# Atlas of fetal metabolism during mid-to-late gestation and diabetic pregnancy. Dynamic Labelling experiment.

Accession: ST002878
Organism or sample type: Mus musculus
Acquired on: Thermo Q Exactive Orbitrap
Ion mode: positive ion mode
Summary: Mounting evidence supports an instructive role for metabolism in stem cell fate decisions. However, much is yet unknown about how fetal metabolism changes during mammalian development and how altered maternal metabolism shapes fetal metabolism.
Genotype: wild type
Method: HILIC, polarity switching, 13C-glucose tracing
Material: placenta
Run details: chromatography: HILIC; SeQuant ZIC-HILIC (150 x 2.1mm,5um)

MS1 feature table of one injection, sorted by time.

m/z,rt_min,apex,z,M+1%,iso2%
230.9894,10.64,3.6e4,-,-,-
483.9896,10.64,3.4e4,-,-,-
280.9609,10.64,2.6e4,1,23,25
252.9710,10.64,2.1e4,-,-,-
210.0605,10.64,2.0e4,-,-,-
154.9687,10.64,2.0e4,-,-,-
405.1980,10.64,1.8e4,1,25,-
219.0291,10.64,1.7e4,-,-,-
147.0284,10.64,1.2e4,-,-,-
309.1643,10.64,1.2e4,-,-,-
205.1543,10.64,1.2e4,-,-,-
448.0840,10.64,1.1e4,-,-,-
356.9553,10.64,1.0e4,-,-,-
274.9529,10.64,8.6e3,-,-,-
132.9869,10.64,8.4e3,-,-,-
289.9794,10.64,8.1e3,-,-,-
193.0337,10.64,7.8e3,-,-,-
378.9374,10.64,6.5e3,-,-,-
212.1112,10.64,6.3e3,-,-,-
236.0805,10.64,5.5e3,-,-,-
155.9721,10.64,5.0e3,-,-,-
296.9346,10.64,5.0e3,-,-,-
153.1018,10.64,4.3e3,-,-,-
262.0496,10.64,3.9e3,-,-,-
316.1870,10.64,3.8e3,-,-,-
212.1637,10.64,3.6e3,-,-,-
388.2524,10.64,3.4e3,-,-,-
332.1840,10.64,3.3e3,-,-,-
240.1699,10.64,3.3e3,-,-,-
271.2255,10.64,3.3e3,-,-,-
87.0556,10.69,4.1e3,-,-,-
97.0762,10.75,5.0e3,-,-,-
742.1987,10.81,6.7e4,1,33,-
322.9915,10.81,6.0e4,1,22,15
328.0737,10.81,4.3e4,-,-,-
306.0919,10.81,3.2e4,-,-,-
764.1804,10.81,2.4e4,-,-,-
341.0020,10.81,2.2e4,-,-,-
263.0864,10.81,2.2e4,-,-,-
362.9836,10.81,2.1e4,-,-,-
148.0600,10.81,1.6e4,-,-,-
384.9656,10.81,1.3e4,-,-,-
326.0016,10.81,1.2e4,-,-,-
406.9473,10.81,9.6e3,-,-,-
988.4644,10.86,4.6e4,-,-,-
988.5238,10.86,4.4e4,-,-,-
933.6607,10.86,3.0e4,-,-,-
266.9656,10.86,2.2e4,-,-,-
988.9353,10.86,2.2e4,-,-,-
933.5530,10.86,2.1e4,3,119,-
186.1596,10.86,1.7e4,-,-,-
933.4935,10.86,1.3e4,2,111,-
988.9964,10.86,1.1e4,-,-,-
617.1041,10.86,8.1e3,-,-,-
932.8236,10.86,7.5e3,-,-,-
933.0505,10.86,6.6e3,-,-,-
884.9950,10.86,6.2e3,-,-,-
72.0449,10.86,3.6e3,-,-,-
163.0385,10.86,3.5e3,-,-,-
73.0653,10.86,3.3e3,-,-,-
988.5819,10.92,4.7e4,-,-,-
988.6411,10.92,4.5e4,-,-,-
933.7722,10.92,4.1e4,-,-,-
933.8273,10.92,3.9e4,-,-,-
988.7585,10.92,3.9e4,-,-,-
933.7163,10.92,3.8e4,-,-,-
988.8178,10.92,3.6e4,-,-,-
933.6058,10.92,2.8e4,3,100,-
988.4049,10.92,2.0e4,-,-,-
988.8765,10.92,1.8e4,-,-,-
884.5198,10.92,1.7e4,-,-,-
884.6250,10.92,1.6e4,-,-,-
884.7316,10.92,1.4e4,-,-,-
934.0486,10.92,1.4e4,-,-,-
989.0534,10.92,1.4e4,-,-,-
884.5744,10.92,1.3e4,-,-,-
884.6782,10.92,1.2e4,-,-,-
288.9474,10.92,6.3e3,-,-,-
421.1715,10.92,5.6e3,-,-,-
262.9059,10.92,4.2e3,-,-,-
346.8796,10.92,3.8e3,-,-,-
310.9292,10.92,3.6e3,-,-,-
172.1690,10.92,3.0e3,-,-,-
988.6992,10.97,3.8e4,-,-,-
988.3455,10.97,2.4e4,-,-,-
884.8349,10.97,1.1e4,-,-,-
932.8807,10.97,1.0e4,-,-,-
172.1078,10.97,5.1e3,-,-,-
840.3944,10.97,5.0e3,-,-,-
280.0954,10.97,4.0e3,-,-,-
212.1140,10.97,3.7e3,-,-,-
204.1469,11.03,2.0e4,-,-,-
158.1284,11.03,1.2e4,-,-,-
204.9220,11.03,5.5e3,-,-,-
226.9036,11.09,2.1e4,-,-,-
113.1091,11.09,7.1e3,-,-,-
242.8775,11.09,5.0e3,-,-,-
284.8876,11.09,4.5e3,-,-,-
120.0807,11.09,3.1e3,-,-,-
80.9482,11.09,2.7e3,-,-,-
